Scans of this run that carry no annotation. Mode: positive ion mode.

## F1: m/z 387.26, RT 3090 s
idx	Mass	Intensity
1	369.2382	100
2	355.2229	32
3	337.2122	41
4	228.1595	3
5	227.1755	4

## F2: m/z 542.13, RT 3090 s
idx	Mass	Intensity
1	524.4442	15
2	524.1175	76
3	523.4404	100
4	523.1130	27
5	454.3464	65
6	436.3362	33
7	425.3199	20
8	344.3100	46
9	343.3065	33
10	315.2838	39
11	314.2799	26
12	209.1647	15
13	202.1055	21
14	201.1022	35

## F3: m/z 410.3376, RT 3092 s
idx	Mass	Intensity
1	410.3378	8
2	392.3273	80
3	294.2063	100
4	276.1958	4
5	266.2115	6
6	227.1755	30
7	209.1649	62
8	184.1696	6
9	167.1431	12
10	149.1326	21

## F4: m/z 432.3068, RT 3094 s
idx	Mass	Intensity
1	423.3486	9
2	415.3068	12
3	415.0821	100
4	388.0911	10
5	336.2285	28
6	334.2131	14
7	322.9160	61
8	320.9191	89
9	255.1702	8
10	210.9504	13
11	210.1485	11
12	209.1647	22
13	208.9531	11
14	207.1491	7

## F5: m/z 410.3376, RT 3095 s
idx	Mass	Intensity
1	393.3304	26
2	392.3273	75
3	295.2099	24
4	294.2064	100
5	266.2115	5
6	228.1788	5
7	227.1756	34
8	210.1683	10
9	209.1649	60
10	184.1696	5
11	167.1431	12
12	150.1359	3
13	149.1326	22

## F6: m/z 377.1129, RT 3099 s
idx	Mass	Intensity
1	349.0818	100
2	331.0713	19
3	321.0507	13

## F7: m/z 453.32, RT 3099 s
idx	Mass	Intensity
1	435.3334	100
2	417.3231	4
3	336.2285	15
4	226.1917	7
5	210.1492	4
6	209.1651	14

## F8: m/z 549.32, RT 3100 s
idx	Mass	Intensity
1	504.2655	100
2	458.2962	12
3	398.2751	33
4	368.2645	8
5	354.2491	6
6	341.2409	6
7	324.2382	12
8	310.2225	15
9	297.2147	6
10	280.2121	7
11	267.2041	7
12	266.1964	10
13	236.1858	7
14	222.0973	6

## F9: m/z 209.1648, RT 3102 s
idx	Mass	Intensity
1	209.1650	5
2	192.1384	6
3	139.0867	100
4	127.0867	64
5	110.0601	12
6	100.1121	93
7	96.0808	5
8	83.0855	5
9	82.0651	3

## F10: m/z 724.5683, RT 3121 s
idx	Mass	Intensity
1	706.4547	34
2	679.4109	100
3	679.1165	17
4	671.0695	8
5	670.0619	33
6	635.3815	9
7	525.1495	17
8	524.1429	86
9	523.1132	21
10	506.1063	17
11	505.1033	14
12	399.0223	9
13	353.2155	8
14	265.0770	8

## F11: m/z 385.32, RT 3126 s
idx	Mass	Intensity
1	375.2936	6
2	368.0765	100
3	367.2227	16
4	367.0909	12
5	367.0727	15
6	357.0870	6
7	357.0597	7
8	353.2072	31
9	350.0666	6
10	334.7282	6
11	313.0974	15
12	226.1439	6
13	210.0788	6
14	175.0026	32

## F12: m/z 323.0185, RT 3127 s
idx	Mass	Intensity
1	323.0188	31
2	305.0276	25
3	304.0241	100
4	295.0238	32
5	251.0340	24

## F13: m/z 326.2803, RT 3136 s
idx	Mass	Intensity
1	309.2539	4
2	308.2697	100
3	308.2424	8
4	243.1856	5
5	227.1755	41
6	210.1490	92
7	209.1650	95
8	199.2170	7
9	192.1384	4
10	182.1906	4
11	182.1540	9
12	163.1329	26
13	100.1120	6

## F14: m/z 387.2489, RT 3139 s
idx	Mass	Intensity
1	369.2381	100
2	355.2228	32
3	337.2121	44
4	242.1751	3
5	228.1595	4
6	227.1755	4

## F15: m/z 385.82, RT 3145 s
idx	Mass	Intensity
1	368.0766	100
2	367.2224	5
3	367.0901	3
4	367.0749	3
5	353.2071	7
6	350.0659	13
7	341.2176	4
8	175.0027	8

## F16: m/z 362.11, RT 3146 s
idx	Mass	Intensity
1	353.1026	23
2	352.2386	9
3	344.0913	12
4	334.8114	4
5	334.0334	4
6	327.7901	5
7	327.2881	10
8	316.8002	3
9	201.1023	100
10	108.0446	3

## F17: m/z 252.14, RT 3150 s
idx	Mass	Intensity
1	243.0657	9
2	225.0547	23
3	132.1020	37
4	104.1070	100

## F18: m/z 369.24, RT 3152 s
idx	Mass	Intensity
1	359.2145	4
2	351.0693	100
3	350.0661	16
4	337.2123	88
5	336.2281	12
6	242.1751	5
7	228.1595	5
8	227.1755	4
9	210.1489	8

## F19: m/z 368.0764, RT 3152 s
idx	Mass	Intensity
1	359.2149	9
2	351.0695	100
3	350.0662	89
4	337.2123	12
5	336.2281	19

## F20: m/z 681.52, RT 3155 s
idx	Mass	Intensity
1	681.5188	93
2	663.5091	31
3	662.5059	100
4	644.4955	7
5	563.4006	6
6	553.4529	4
7	454.3474	5
8	453.3644	8
9	436.3376	24
10	435.3341	12
11	337.2322	8
12	336.2289	8
13	327.2845	4
14	209.1654	5

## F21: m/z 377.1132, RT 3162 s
idx	Mass	Intensity
1	349.0818	100
2	331.0714	20
3	321.0508	14

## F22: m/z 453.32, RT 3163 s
idx	Mass	Intensity
1	435.3334	100
2	417.3231	4
3	336.2284	16
4	226.1916	7
5	210.1491	5
6	209.1651	14

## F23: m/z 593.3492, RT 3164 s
idx	Mass	Intensity
1	548.2912	100
2	502.3221	19
3	486.3271	9
4	458.2959	9
5	442.3011	46
6	398.2751	10
7	368.2642	11
8	354.2486	19
9	338.2535	8
10	324.2380	16
11	310.2224	14
12	297.2144	8
13	280.2119	8
14	266.1962	10

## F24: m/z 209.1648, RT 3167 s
idx	Mass	Intensity
1	209.1649	6
2	192.1384	5
3	139.0866	100
4	127.0867	62
5	110.0600	12
6	100.1121	97
7	96.0808	5
8	83.0855	7
9	82.0651	4

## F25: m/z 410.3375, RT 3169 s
idx	Mass	Intensity
1	392.3274	77
2	391.2859	4
3	294.2064	100
4	276.1956	3
5	266.2114	5
6	227.1755	32
7	209.1649	58
8	184.1697	5
9	167.1431	11
10	149.1326	20

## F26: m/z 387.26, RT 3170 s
idx	Mass	Intensity
1	369.2381	100
2	355.2229	32
3	337.2121	45
4	242.1751	3
5	228.1595	4
6	227.1754	4

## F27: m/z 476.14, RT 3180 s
idx	Mass	Intensity
1	459.0798	12
2	458.3747	14
3	458.2785	11
4	458.2356	13
5	458.1349	23
6	458.0858	12
7	450.0606	38
8	449.0776	24
9	431.0872	100
10	413.0760	14
11	405.0873	38
12	368.0764	33
13	351.2318	57
14	333.2211	33

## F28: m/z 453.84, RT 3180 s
idx	Mass	Intensity
1	435.3332	100
2	417.3229	3
3	336.2283	13
4	226.1916	6
5	210.1491	4
6	209.1650	13

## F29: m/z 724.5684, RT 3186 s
idx	Mass	Intensity
1	714.9601	5
2	706.1978	6
3	697.1202	3
4	679.4114	49
5	679.1160	4
6	671.0623	5
7	670.0618	19
8	591.3481	3
9	524.1178	100
10	523.1133	45
11	506.1065	36
12	505.1027	14

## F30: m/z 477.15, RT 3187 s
idx	Mass	Intensity
1	459.0977	44
2	450.0605	18
3	449.0768	7
4	408.0504	6
5	405.0871	11
6	384.0503	100
7	368.0767	4

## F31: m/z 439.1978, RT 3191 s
idx	Mass	Intensity
1	422.1711	6
2	422.1136	76
3	421.3170	6
4	420.3320	12
5	412.0932	100
6	395.0665	7
7	394.1401	23
8	394.0814	11
9	366.0875	10
10	339.2370	22
11	338.2345	17
12	265.0606	6
13	227.1949	6
14	202.0499	22

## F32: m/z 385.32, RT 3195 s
idx	Mass	Intensity
1	375.2943	5
2	368.0765	100
3	367.2219	3
4	367.0911	13
5	367.0754	11
6	358.0572	3
7	357.0872	5
8	357.0588	17
9	353.2072	13
10	350.0660	5
11	314.0813	6
12	313.0972	8
13	210.0790	7
14	175.0027	21

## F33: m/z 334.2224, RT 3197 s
idx	Mass	Intensity
1	317.2362	60
2	317.2220	30
3	307.1071	8
4	264.0665	7
5	253.1581	7
6	235.1477	6
7	227.1762	5
8	227.1428	5
9	226.1914	40
10	225.1277	5
11	210.1487	7
12	209.1650	100
13	187.1120	7
14	100.1121	9

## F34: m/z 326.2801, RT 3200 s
idx	Mass	Intensity
1	309.2540	3
2	308.2697	97
3	294.1697	4
4	227.1755	44
5	210.1490	91
6	209.1650	100
7	199.2169	8
8	182.1903	4
9	182.1541	8
10	100.1121	6

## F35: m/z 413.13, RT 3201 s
idx	Mass	Intensity
1	404.2910	4
2	395.1262	5
3	395.0663	100
4	368.0767	23
5	341.0921	8
6	323.0815	8
7	175.0026	3

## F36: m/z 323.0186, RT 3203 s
idx	Mass	Intensity
1	323.0187	14
2	305.0276	23
3	304.0241	100
4	295.0238	16
5	251.0340	12

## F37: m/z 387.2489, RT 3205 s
idx	Mass	Intensity
1	369.2381	100
2	355.2228	38
3	337.2121	52
4	323.1965	3
5	242.1751	4
6	228.1594	5
7	227.1755	5
8	210.1489	5

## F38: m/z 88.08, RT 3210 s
idx	Mass	Intensity
1	84.9574	3
2	71.0491	17
3	70.0651	100
4	64.0334	3
5	63.9234	4

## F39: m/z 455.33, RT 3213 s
idx	Mass	Intensity
1	437.3396	20
2	436.3365	100
3	418.3261	5
4	337.2317	17
5	336.2284	10
6	327.2807	4
7	227.1949	6
8	226.1915	6
9	211.1523	5
10	210.1683	18
11	210.1490	10
12	209.1651	22

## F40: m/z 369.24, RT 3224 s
idx	Mass	Intensity
1	351.0693	90
2	350.0661	12
3	337.2122	100
4	242.1751	6
5	228.1594	4
6	227.1755	4
7	210.1490	10

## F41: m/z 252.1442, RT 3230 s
idx	Mass	Intensity
1	243.0659	34
2	234.0610	5
3	225.0547	24
4	224.0426	3
5	223.0388	6
6	184.1698	11
7	136.0618	3
8	132.1020	35
9	104.1070	100

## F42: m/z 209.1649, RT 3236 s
idx	Mass	Intensity
1	209.1650	4
2	192.1384	7
3	139.0866	100
4	127.0867	64
5	110.0600	12
6	100.1121	93
7	96.0808	5
8	83.0855	5

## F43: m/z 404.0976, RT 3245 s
idx	Mass	Intensity
1	395.1957	3
2	386.2797	6
3	386.2327	25
4	386.0685	80
5	385.0815	43
6	371.2451	8
7	361.2558	3
8	359.0597	11
9	293.1532	3
10	209.1173	100
11	200.1738	3
12	173.0962	69
13	135.0805	30

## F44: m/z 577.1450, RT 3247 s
idx	Mass	Intensity
1	559.3489	37
2	559.0781	100
3	532.1435	9
4	532.1114	55
5	532.0802	12
6	531.3018	10
7	514.0751	40
8	503.3066	9
9	498.9529	9
10	496.0662	65
11	488.0748	10
12	453.3388	7
13	336.2192	10
14	237.1039	9

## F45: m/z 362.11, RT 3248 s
idx	Mass	Intensity
1	353.1029	11
2	344.0905	4
3	334.8110	8
4	327.2876	6
5	316.8004	4
6	201.1023	100
7	108.0442	4

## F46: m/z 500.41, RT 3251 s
idx	Mass	Intensity
1	483.0662	12
2	482.3755	6
3	482.3227	100
4	482.0616	49
5	469.0192	4
6	465.0359	6
7	456.0026	6
8	455.2847	6
9	455.2507	5
10	369.2378	4
11	355.2230	14
12	337.2123	19
13	256.1545	8
14	245.1859	8

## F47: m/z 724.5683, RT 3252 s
idx	Mass	Intensity
1	706.2015	6
2	679.4100	6
3	670.0619	3
4	616.1711	10
5	524.1168	100
6	523.1133	43
7	506.1061	51
8	505.1031	23

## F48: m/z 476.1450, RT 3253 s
idx	Mass	Intensity
1	459.0989	17
2	459.0675	5
3	450.0609	31
4	449.0772	19
5	432.0902	9
6	431.0658	3
7	421.0450	4
8	408.0508	5
9	406.0910	3
10	405.0871	21
11	384.0502	100
12	377.0918	5
13	368.0764	8
14	302.1042	4

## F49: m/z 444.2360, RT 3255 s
idx	Mass	Intensity
1	426.0974	25
2	415.0826	8
3	399.1781	100
4	343.1517	18
5	325.1411	18
6	307.1307	5
7	269.1151	11
8	251.1045	6
9	241.0839	5
10	233.1385	28
11	215.1278	9
12	177.0678	12
13	159.1017	18
14	157.0860	5

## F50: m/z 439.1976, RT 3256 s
idx	Mass	Intensity
1	422.1136	73
2	421.0459	4
3	420.3315	6
4	412.0932	100
5	395.0662	7
6	394.1401	10
7	394.0820	12
8	366.0874	9
9	339.2372	14
10	338.2343	9
11	331.0714	3
12	265.0609	9
13	227.1949	4
14	202.0499	23

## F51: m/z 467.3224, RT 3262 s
idx	Mass	Intensity
1	451.2992	6
2	451.0280	7
3	450.3513	25
4	450.3155	100
5	450.0243	41
6	440.1238	13
7	440.0396	13
8	425.0294	21
9	424.0450	20
10	397.0344	6
11	355.2422	15
12	354.2393	6
13	338.2159	14
14	337.2122	7

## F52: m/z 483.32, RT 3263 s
idx	Mass	Intensity
1	466.2908	29
2	466.0673	68
3	465.3073	100
4	465.1120	11
5	465.0712	6
6	465.0354	6
7	449.3108	5
8	447.2966	29
9	354.2386	29
10	353.2067	6
11	352.2242	7
12	337.2118	17
13	335.1969	5
14	258.1852	6

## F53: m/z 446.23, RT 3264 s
idx	Mass	Intensity
1	428.0613	4
2	427.0566	4
3	401.1749	100
4	345.1484	14
5	327.1381	18
6	309.1275	7
7	271.1120	10
8	253.1016	11
9	243.0809	5
10	233.1385	16
11	215.1278	7
12	179.0648	8
13	169.0442	4
14	159.1017	12

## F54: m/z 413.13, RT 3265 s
idx	Mass	Intensity
1	395.1271	3
2	395.0663	100
3	368.0768	16
4	341.0921	7
5	323.0815	8

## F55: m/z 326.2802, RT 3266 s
idx	Mass	Intensity
1	309.2542	4
2	308.2697	100
3	227.1756	39
4	210.1490	82
5	209.1650	89
6	199.2169	7
7	192.1385	3
8	182.1904	4
9	182.1540	8
10	100.1122	6

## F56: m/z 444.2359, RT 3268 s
idx	Mass	Intensity
1	435.8331	19
2	435.3347	12
3	427.1010	75
4	427.0565	100
5	401.0800	7
6	401.0249	10
7	400.1817	67
8	395.2844	18
9	331.7545	14
10	326.1457	9
11	324.2386	16
12	294.1913	22
13	280.2122	16
14	210.1485	8

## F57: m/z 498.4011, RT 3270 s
idx	Mass	Intensity
1	482.3403	44
2	481.3041	64
3	455.3262	10
4	454.3487	58
5	453.3399	8
6	382.2361	14
7	355.2394	100
8	354.2556	20
9	337.2144	9
10	323.0737	8
11	245.2023	38
12	228.1756	28
13	228.1600	7
14	172.1132	8

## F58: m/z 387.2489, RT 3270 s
idx	Mass	Intensity
1	369.2381	100
2	355.2228	32
3	337.2121	44
4	242.1751	3
5	228.1595	4
6	227.1755	4

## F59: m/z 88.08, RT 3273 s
idx	Mass	Intensity
1	83.9686	3
2	71.0492	16
3	70.0651	100

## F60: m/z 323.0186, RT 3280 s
idx	Mass	Intensity
1	323.0187	19
2	305.0276	24
3	304.0241	100
4	295.0238	19
5	251.0340	14

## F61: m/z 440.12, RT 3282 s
idx	Mass	Intensity
1	440.1240	97
2	422.1135	75
3	412.0930	100
4	395.1268	4
5	395.0663	9
6	394.0823	12
7	366.0874	9
8	331.0713	3
9	265.0609	6
10	202.0499	18

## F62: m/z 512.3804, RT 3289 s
idx	Mass	Intensity
1	505.5951	7
2	495.0822	100
3	494.3635	6
4	494.1809	15
5	494.1123	15
6	494.0754	7
7	485.0783	8
8	484.0973	8
9	468.1182	39
10	468.0649	13
11	467.3221	23
12	467.0420	8
13	466.0946	7
14	440.1238	22

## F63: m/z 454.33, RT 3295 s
idx	Mass	Intensity
1	436.3369	42
2	435.3335	100
3	417.3231	6
4	337.2319	5
5	336.2285	23
6	226.1917	11
7	210.1684	5
8	210.1491	8
9	209.1651	35

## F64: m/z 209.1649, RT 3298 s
idx	Mass	Intensity
1	209.1650	5
2	192.1383	7
3	139.0866	97
4	127.0867	65
5	110.0601	12
6	100.1120	100
7	96.0808	6
8	84.0807	3
9	83.0855	6
10	82.0650	4

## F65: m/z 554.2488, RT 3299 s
idx	Mass	Intensity
1	536.4519	3
2	535.4427	4
3	527.0620	4
4	526.0554	13
5	509.1918	100
6	491.1816	6
7	482.0658	5
8	453.3430	4
9	343.1516	5

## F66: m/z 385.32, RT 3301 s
idx	Mass	Intensity
1	368.0765	100
2	367.2216	4
3	367.0915	14
4	357.0585	5
5	353.2067	9
6	350.0656	5
7	314.0813	4
8	313.0977	7
9	258.0490	5
10	210.0789	7
11	175.0026	24

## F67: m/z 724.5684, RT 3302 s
idx	Mass	Intensity
1	707.4683	11
2	707.2090	8
3	680.4115	27
4	680.1223	13
5	679.1127	12
6	671.0633	12
7	662.1152	8
8	617.1738	40
9	574.3796	20
10	525.1194	100
11	524.1171	76
12	523.1140	19
13	507.1081	38
14	506.1046	21

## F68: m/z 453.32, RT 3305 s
idx	Mass	Intensity
1	436.3368	5
2	435.3331	100
3	417.3228	4
4	336.2282	18
5	226.1915	8
6	210.1490	5
7	209.1650	16

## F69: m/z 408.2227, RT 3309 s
idx	Mass	Intensity
1	403.3244	5
2	391.3125	4
3	391.2695	10
4	367.3618	4
5	364.1682	100
6	363.1650	11
7	348.0327	4
8	346.1580	37
9	278.1313	46
10	277.1279	25
11	260.1212	40
12	259.1172	18
13	251.2821	4
14	191.0912	8

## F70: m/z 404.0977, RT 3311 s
idx	Mass	Intensity
1	386.2792	4
2	386.0675	44
3	385.2610	5
4	385.0827	4
5	372.2469	89
6	371.2446	100
7	370.2418	18
8	369.2379	5
9	359.0587	5
10	340.2208	11
11	339.2187	14
12	338.2155	10

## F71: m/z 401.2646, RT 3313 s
idx	Mass	Intensity
1	384.2576	5
2	370.2417	100
3	369.2384	23
4	338.2157	22
5	337.2120	5

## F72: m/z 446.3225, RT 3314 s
idx	Mass	Intensity
1	429.2691	10
2	429.0714	37
3	428.0389	7
4	411.0604	11
5	409.9451	6
6	408.3650	6
7	402.4285	6
8	401.1750	100
9	363.1857	6
10	347.8528	9
11	345.1478	8
12	327.1377	9
13	249.9610	6
14	215.0731	6

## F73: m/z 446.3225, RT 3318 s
idx	Mass	Intensity
1	430.0555	17
2	429.2863	59
3	429.2222	16
4	429.0718	100
5	412.0449	30
6	411.0609	19
7	404.0771	9
8	403.0929	7
9	402.1790	17
10	401.7704	8
11	386.0680	7
12	384.0742	8
13	227.2610	7
14	134.1212	6

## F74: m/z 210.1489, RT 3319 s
idx	Mass	Intensity
1	210.1489	19
2	192.1383	43
3	182.1539	100
4	175.1118	6
5	166.1591	6
6	164.1434	9
7	147.1169	11
8	140.0706	26
9	128.0706	59
10	126.0914	9
11	112.0757	9
12	111.0440	30
13	100.1120	11
14	100.0757	9

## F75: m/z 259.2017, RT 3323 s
idx	Mass	Intensity
1	242.1750	5
2	227.1755	55
3	210.1490	14
4	209.1649	100
5	117.1387	5
6	100.1121	20

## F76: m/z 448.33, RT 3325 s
idx	Mass	Intensity
1	430.2184	32
2	430.0552	20
3	421.0457	20
4	412.0454	16
5	403.2316	15
6	403.0924	100
7	385.2332	44
8	385.1867	11
9	377.0923	11
10	377.0558	33
11	349.0614	13
12	343.2221	20
13	329.2073	42
14	205.1332	22

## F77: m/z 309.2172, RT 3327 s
idx	Mass	Intensity
1	309.2172	3
2	291.2069	4
3	227.1755	8
4	210.1490	100
5	209.1646	7
6	199.1803	3
7	182.1540	93
8	140.0706	8
9	128.0707	15
10	126.0914	3
11	112.0757	5
12	111.0441	14
13	100.1121	5
14	100.0756	4

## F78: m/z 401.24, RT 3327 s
idx	Mass	Intensity
1	383.2547	6
2	370.2424	4
3	369.2390	100
4	337.2128	51
5	242.1756	10
6	228.1599	6
7	227.1760	4
8	210.1494	9

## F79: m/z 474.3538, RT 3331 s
idx	Mass	Intensity
1	457.3539	6
2	457.1030	48
3	457.0648	5
4	456.1204	8
5	456.0711	7
6	451.2935	5
7	442.2561	7
8	429.7653	8
9	429.2697	100
10	429.2242	7
11	401.2571	5
12	399.2499	11
13	382.2341	5
14	249.1958	16

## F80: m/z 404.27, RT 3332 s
idx	Mass	Intensity
1	386.2629	5
2	372.2468	100
3	371.2444	11
4	370.2417	13
5	340.2206	14
6	338.2158	5

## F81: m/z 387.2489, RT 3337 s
idx	Mass	Intensity
1	369.2381	100
2	355.2228	33
3	337.2121	46
4	242.1751	4
5	228.1594	4
6	227.1755	4
7	210.1489	3

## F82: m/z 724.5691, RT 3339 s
idx	Mass	Intensity
1	679.4138	36
2	679.1230	16
3	678.1125	4
4	671.0673	9
5	670.0651	40
6	661.1114	17
7	651.4019	6
8	650.9055	6
9	643.1035	6
10	616.1740	76
11	524.1190	100
12	523.1155	47
13	506.1087	37
14	505.1050	14

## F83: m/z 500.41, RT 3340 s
idx	Mass	Intensity
1	483.0486	5
2	482.3260	8
3	468.3097	8
4	465.0374	7
5	455.3250	18
6	455.2667	47
7	454.3280	11
8	437.3002	4
9	437.2557	27
10	419.2446	100
11	401.2338	22
12	383.2245	8
13	369.2401	11
14	355.2410	7

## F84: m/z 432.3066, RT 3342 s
idx	Mass	Intensity
1	415.0657	11
2	414.2304	10
3	414.0791	100
4	397.0540	25
5	396.0508	76
6	389.0856	6
7	388.0816	26
8	387.0906	71
9	386.0867	11
10	370.0705	9
11	344.0918	8
12	332.1972	6
13	322.9161	10
14	320.9187	12

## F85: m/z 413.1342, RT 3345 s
idx	Mass	Intensity
1	404.7924	4
2	397.0722	9
3	396.1272	39
4	396.0692	68
5	395.0668	21
6	386.0695	7
7	378.1174	5
8	370.0724	3
9	369.0800	100
10	368.0769	10
11	342.0945	6
12	324.0840	5
13	306.0761	3
14	175.0031	5

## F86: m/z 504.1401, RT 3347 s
idx	Mass	Intensity
1	486.1088	10
2	486.0572	19
3	485.1229	4
4	485.0786	5
5	474.2845	5
6	468.0431	4
7	459.2802	100
8	459.2005	5
9	459.1383	79
10	459.0787	6
11	458.1339	7
12	441.1892	15
13	411.0998	4
14	395.0672	4

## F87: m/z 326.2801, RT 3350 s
idx	Mass	Intensity
1	309.2535	5
2	308.2697	97
3	227.1755	41
4	210.1489	90
5	209.1649	100
6	199.2169	6
7	182.1905	4
8	182.1538	7
9	166.1591	6
10	100.1121	7

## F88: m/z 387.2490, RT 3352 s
idx	Mass	Intensity
1	370.2418	100
2	369.2380	7
3	356.2263	24
4	355.2243	4
5	338.2155	15

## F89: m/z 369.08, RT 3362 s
idx	Mass	Intensity
1	351.0691	13
2	350.0659	10
3	337.2119	100
4	242.1751	8
5	228.1594	7
6	227.1755	5
7	210.1489	19

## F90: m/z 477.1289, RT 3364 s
idx	Mass	Intensity
1	459.1037	35
2	459.0741	23
3	459.0416	22
4	458.3749	21
5	450.0605	64
6	449.0767	100
7	441.0346	16
8	431.0664	14
9	408.0491	14
10	406.0901	26
11	405.0871	78
12	384.0504	84
13	377.0922	33
14	368.0765	33

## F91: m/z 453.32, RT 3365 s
idx	Mass	Intensity
1	435.3334	100
2	417.3232	4
3	336.2284	16
4	226.1917	8
5	210.1491	5
6	209.1651	15

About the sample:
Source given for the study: environmental samples
Acquired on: LTQ Orbitrap Velos Pro
Sample: time: day 0; microcosm type: biotic; material: stream water; treatment: DBNPA biocide; health: hydraulic fracturing unimpacted; setting: East Elk stream
Data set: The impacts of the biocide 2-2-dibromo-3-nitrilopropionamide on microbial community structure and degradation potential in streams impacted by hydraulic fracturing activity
